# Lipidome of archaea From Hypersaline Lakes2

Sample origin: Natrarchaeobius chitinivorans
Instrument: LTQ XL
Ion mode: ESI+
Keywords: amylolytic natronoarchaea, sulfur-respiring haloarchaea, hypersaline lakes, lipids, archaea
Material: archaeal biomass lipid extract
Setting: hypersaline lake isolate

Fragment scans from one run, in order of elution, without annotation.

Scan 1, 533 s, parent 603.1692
155.017 99
240.201 21
240.965 176
259.142 106
325.824 23
326.932 486
328.077 24
345.261 408
412.206 128
412.849 329
413.968 32
431.234 357
432.195 24
498.225 191
498.973 508
499.958 61
517.220 999
518.280 108
584.085 46
585.007 293
585.997 34

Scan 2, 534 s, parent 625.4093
195.155 30
281.226 102
282.300 23
367.204 819
368.257 131
369.183 22
453.317 804
454.353 150
539.290 999
540.330 253
541.418 44
588.965 21
606.003 114
607.258 48
623.610 29

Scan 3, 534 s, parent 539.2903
281.171 311
367.322 999
368.318 288
453.318 956
454.404 194
537.685 51
539.292 522

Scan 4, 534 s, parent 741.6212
225.228 129
233.176 32
287.283 37
299.269 33
369.367 47
421.271 58
437.483 32
447.507 42
449.509 42
451.545 57
493.485 80
511.393 92
513.591 49
517.511 113
529.479 114
545.572 72
549.595 35
563.549 138
580.869 34
581.552 194
582.475 32
635.694 40
648.711 32
649.755 57
669.682 62
682.535 50
683.604 83
687.640 281
688.612 59
705.638 552
706.693 116
721.609 64
722.730 79
723.654 999
724.749 270
739.724 53

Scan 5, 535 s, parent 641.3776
297.068 37
383.177 691
384.197 75
385.273 40
407.462 30
443.457 27
469.276 793
470.299 156
471.328 65
555.257 999
556.299 329
557.434 100
577.225 21
605.597 25
621.630 38
622.538 23
623.562 44
624.566 40
625.535 29
639.532 118

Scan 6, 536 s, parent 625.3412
195.202 25
281.165 130
367.246 740
368.329 163
453.286 787
454.378 184
455.243 27
539.236 999
540.281 305
541.203 24
606.039 156
607.316 35
623.588 26

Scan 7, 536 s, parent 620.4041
240.931 27
326.996 58
345.172 102
412.881 93
431.215 72
432.353 21
498.322 27
498.991 114
500.000 25
517.162 189
518.266 53
584.988 94
585.930 29
603.194 999
604.194 252

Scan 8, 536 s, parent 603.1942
155.174 125
240.996 177
259.051 88
326.823 491
327.912 28
345.148 408
346.255 31
411.685 39
412.733 447
413.976 40
431.312 369
432.304 40
497.696 50
498.907 697
499.990 77
517.177 999
518.286 103
584.936 357
586.096 38

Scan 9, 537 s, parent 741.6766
207.246 36
225.243 126
287.288 37
291.327 35
369.380 54
421.337 38
493.587 66
511.562 70
513.548 40
517.626 67
529.583 78
545.461 47
549.366 42
563.437 117
567.629 34
581.590 177
582.617 40
631.542 47
635.697 48
647.651 40
649.611 46
664.708 30
665.555 32
669.609 68
682.570 41
683.591 68
687.618 242
688.592 61
705.072 64
705.709 402
706.782 122
721.585 76
722.742 81
723.619 999
724.623 300
739.622 36

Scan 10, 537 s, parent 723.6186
207.237 23
209.224 26
299.152 30
301.303 44
329.408 27
357.215 23
373.307 136
383.340 28
419.692 25
429.456 24
447.475 29
493.564 39
495.578 22
497.608 24
510.449 26
511.523 94
513.606 26
521.726 40
529.669 28
537.370 22
545.614 67
563.560 136
564.658 33
567.577 37
581.565 93
582.552 24
584.928 29
649.612 26
669.677 79
687.608 333
688.491 43
703.704 115
704.761 65
705.709 999
706.752 266
721.649 32

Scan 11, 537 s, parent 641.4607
297.258 28
383.218 613
384.213 87
385.240 84
469.305 772
470.319 111
471.330 65
555.259 999
556.230 228
557.273 105
605.585 20
607.384 24
611.049 22
621.751 67
622.874 103
623.553 98
624.554 41
630.818 22
639.502 118

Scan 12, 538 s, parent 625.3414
195.210 31
281.177 154
367.245 870
368.196 133
369.366 22
453.280 950
454.390 152
455.387 45
539.285 999
540.389 300
541.347 67
605.387 44
606.180 157
607.369 57
608.537 23
609.581 22
623.667 45

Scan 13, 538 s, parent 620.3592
240.875 27
327.084 74
345.134 88
412.206 26
412.991 66
431.123 54
498.953 117
500.030 21
517.304 192
518.356 42
584.472 36
585.135 75
586.243 23
603.176 999
604.251 266

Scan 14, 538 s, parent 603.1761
155.093 105
240.930 167
259.154 79
327.084 340
327.951 23
345.177 448
346.224 30
411.882 83
412.884 404
413.978 40
431.159 349
432.210 22
497.312 23
498.123 37
498.879 679
499.992 71
517.220 999
518.167 105
584.057 55
584.937 352
585.988 50

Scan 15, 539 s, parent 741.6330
185.176 31
207.179 39
225.230 164
301.359 38
421.470 49
447.464 44
451.544 60
493.571 49
495.575 32
511.488 88
513.541 31
517.520 79
523.628 35
529.625 75
545.657 42
549.602 35
563.613 134
567.284 40
581.482 186
582.546 46
635.628 34
647.633 51
649.584 52
665.591 30
669.757 79
681.598 37
682.670 59
683.529 77
687.641 241
688.717 51
703.602 32
705.681 494
706.665 137
721.622 86
723.546 999
724.641 300

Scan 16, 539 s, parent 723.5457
225.284 45
249.212 27
287.355 36
373.407 165
379.204 35
381.357 25
397.481 31
445.430 29
467.509 25
493.556 36
495.373 31
511.540 45
512.502 45
521.297 26
525.542 25
529.577 24
537.477 21
549.500 58
563.717 90
567.538 29
581.373 58
582.493 30
603.665 20
613.877 26
631.727 31
647.581 45
669.630 25
685.719 23
687.630 368
688.632 63
703.593 129
705.616 999
706.618 247

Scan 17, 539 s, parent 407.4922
97.065 21
111.090 22
133.073 262
177.190 88
221.212 39
239.130 370
240.236 49
257.322 109
258.244 21
301.230 94
302.337 24
360.395 999
361.382 258
362.421 36
363.325 38
389.410 32
405.485 22

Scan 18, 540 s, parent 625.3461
195.091 47
281.188 89
282.333 22
367.278 871
368.279 120
369.404 36
393.272 30
453.230 820
454.304 167
455.342 33
539.295 999
540.313 266
541.330 34
605.649 61
606.444 101
607.435 88
608.573 23
623.607 30

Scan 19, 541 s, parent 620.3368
240.876 28
327.131 44
345.078 87
412.850 79
431.196 60
498.838 128
499.910 24
517.227 180
518.333 49
585.072 91
586.134 25
603.130 999
604.223 300

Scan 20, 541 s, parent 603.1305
155.050 121
241.024 162
241.977 21
259.130 101
326.887 469
327.993 37
345.192 480
346.207 39
411.796 59
412.775 437
413.994 39
431.148 354
432.179 36
498.189 135
498.924 564
500.041 43
517.203 999
518.225 82
583.725 31
584.977 267
586.095 31

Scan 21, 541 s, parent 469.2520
283.282 947
284.255 143
315.357 36
449.317 35
451.330 999
452.366 235
453.414 45
467.315 22

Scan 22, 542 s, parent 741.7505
221.231 38
291.352 39
381.383 32
421.471 41
451.432 57
477.545 38
493.486 69
495.570 35
511.742 51
512.708 36
513.502 37
517.573 82
529.479 88
545.419 52
549.336 37
563.481 131
564.560 32
567.584 38
581.554 162
582.558 52
647.651 38
649.643 46
669.669 52
682.578 66
683.495 83
687.654 258
688.610 65
703.590 51
704.606 39
705.585 410
706.583 137
721.745 126
722.899 159
723.664 999
724.723 311
739.570 68

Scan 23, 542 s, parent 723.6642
203.215 23
288.201 21
345.399 24
353.397 25
373.342 284
436.414 27
437.369 44
443.215 24
489.586 32
493.358 63
495.659 32
511.562 73
512.579 22
526.861 31
527.525 60
529.723 23
539.570 26
545.605 36
549.646 84
563.743 107
564.644 38
565.757 25
567.360 23
568.586 22
579.264 40
581.486 99
582.584 34
606.273 22
647.325 44
663.064 22
687.720 409
688.692 70
703.553 137
704.873 207
705.614 999
706.652 290

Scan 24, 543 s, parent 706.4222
155.153 44
240.922 82
259.210 21
326.314 21
327.038 160
327.951 27
345.179 129
346.310 22
412.970 163
414.066 30
431.144 219
432.154 42
497.985 29
498.926 262
499.974 52
517.250 171
518.264 32
584.327 40
585.006 236
586.043 72
603.289 353
604.292 94
671.013 193
672.134 53
687.628 22
689.070 999
690.254 321

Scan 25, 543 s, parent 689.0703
155.133 76
241.056 145
259.131 42
326.966 411
344.668 35
345.281 256
412.198 69
412.898 403
431.251 425
497.102 32
497.945 30
498.860 808
499.920 30
517.163 479
518.177 32
583.151 33
584.232 139
584.884 798
586.000 41
603.176 999
604.167 33
670.351 109
671.075 433
671.963 81

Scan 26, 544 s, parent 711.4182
277.124 28
281.279 86
367.266 403
368.371 91
369.400 22
453.247 841
454.291 170
455.393 39
479.144 21
501.411 23
539.291 801
540.324 178
541.447 29
588.047 22
606.108 28
625.386 999
626.393 357
627.351 76
673.949 20
674.723 25
691.606 35
692.281 145
693.634 42
694.563 37
709.629 52

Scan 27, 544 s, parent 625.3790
195.140 33
281.133 122
282.236 39
367.184 747
368.272 152
369.346 27
453.294 805
454.450 186
455.340 37
520.263 20
539.393 999
540.378 300
541.540 54
565.489 43
566.197 23
579.397 27
587.572 25
588.327 27
605.572 27
606.428 170
607.499 86
608.666 34
609.526 22
623.402 116

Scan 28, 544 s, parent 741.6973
209.157 39
225.260 149
291.250 36
356.366 36
357.363 46
369.384 40
451.479 60
493.534 51
511.494 73
513.529 36
517.521 66
529.513 91
545.507 71
557.628 40
563.585 120
567.472 38
581.497 163
582.406 40
647.530 63
649.567 52
669.683 52
681.708 59
682.521 60
683.502 63
687.084 50
687.736 180
688.672 85
703.581 44
705.053 120
705.720 336
706.661 175
721.607 164
722.744 178
723.594 999
724.639 415
739.651 99

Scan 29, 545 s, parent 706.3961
155.056 42
240.996 62
259.146 23
326.316 20
326.998 145
327.903 23
345.188 115
346.339 24
412.228 29
412.961 146
414.091 28
431.171 201
432.281 42
498.127 39
498.931 238
500.090 52
517.179 161
518.222 38
584.926 275
586.102 72
603.278 326
604.304 84
671.013 191
672.166 53
689.171 999
690.160 306

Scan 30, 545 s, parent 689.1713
155.169 73
240.950 161
242.202 22
259.217 62
326.935 384
345.199 241
411.415 31
412.844 499
431.209 496
432.173 29
498.338 192
498.953 557
500.008 26
517.251 437
584.202 133
585.015 907
586.078 43
603.260 999
604.407 102
669.546 43
670.384 64
671.102 522
671.994 62

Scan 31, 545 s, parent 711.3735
281.202 105
282.264 21
367.223 408
368.247 71
453.309 839
454.396 177
455.283 34
501.337 23
539.303 738
540.389 209
541.362 29
606.247 22
625.313 999
626.307 361
627.516 41
692.183 135
693.387 37
709.539 29

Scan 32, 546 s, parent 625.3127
281.156 135
367.261 876
368.196 131
453.335 983
454.496 167
455.331 25
539.395 999
540.302 210
541.490 45
608.180 35

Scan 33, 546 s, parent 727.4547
297.223 13
383.119 134
384.193 21
385.154 20
406.457 20
469.256 362
470.329 72
471.357 28
555.286 320
556.351 69
557.409 27
641.308 414
642.317 123
643.360 46
689.375 10
690.558 11
707.770 20
709.516 24
711.308 9
715.768 9
725.414 112
727.449 999

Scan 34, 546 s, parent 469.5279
283.246 944
284.292 149
285.270 23
315.209 47
432.675 24
433.404 24
449.457 35
451.262 999
452.293 299
453.334 56
467.398 23

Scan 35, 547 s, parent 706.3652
155.084 37
240.968 73
259.267 24
327.100 135
328.087 24
345.082 138
346.155 20
412.793 163
414.035 20
431.155 195
432.231 46
498.194 21
498.907 235
499.933 66
517.276 178
518.372 48
584.285 60
585.067 234
586.114 50
603.270 317
604.355 101
670.934 169
672.102 49
689.160 999
690.241 277

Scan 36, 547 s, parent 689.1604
155.172 87
241.042 161
259.194 47
327.083 314
328.050 28
345.174 299
346.172 23
412.131 40
412.916 402
431.294 454
432.092 46
496.961 21
498.818 784
499.947 56
517.324 370
518.219 27
584.087 124
585.004 758
586.176 54
603.172 999
604.400 74
670.261 96
671.015 458
671.951 37

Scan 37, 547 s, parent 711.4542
195.188 27
281.250 101
367.164 412
368.197 91
453.271 732
454.311 234
455.265 30
501.879 22
539.393 762
540.439 189
541.384 29
625.313 999
626.435 339
627.472 44
692.201 99
709.557 27

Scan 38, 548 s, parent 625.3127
195.228 45
281.211 120
367.140 790
368.267 95
369.178 74
453.405 567
454.341 265
455.084 19
539.322 891
540.278 95
541.447 39
625.314 999

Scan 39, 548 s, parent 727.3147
297.136 22
383.122 296
384.163 50
385.246 30
469.280 822
470.235 202
471.298 79
555.313 776
556.371 123
557.371 77
641.258 999
642.305 310
643.382 128
706.630 27
707.748 20
708.804 37
709.639 52
710.662 28
715.816 27
724.810 40
725.531 99

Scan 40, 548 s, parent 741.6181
209.182 42
275.281 38
301.198 39
368.418 39
371.393 41
384.311 38
447.371 45
451.538 36
495.512 41
511.469 96
517.497 70
529.643 87
545.557 44
549.561 41
563.578 66
579.332 39
581.509 150
582.612 47
648.897 35
649.703 45
663.659 51
669.660 39
681.507 67
682.619 78
683.549 59
687.564 201
688.694 36
703.497 66
704.834 74
705.638 318
706.664 104
721.656 224
722.713 273
723.633 999
724.629 317
739.537 123
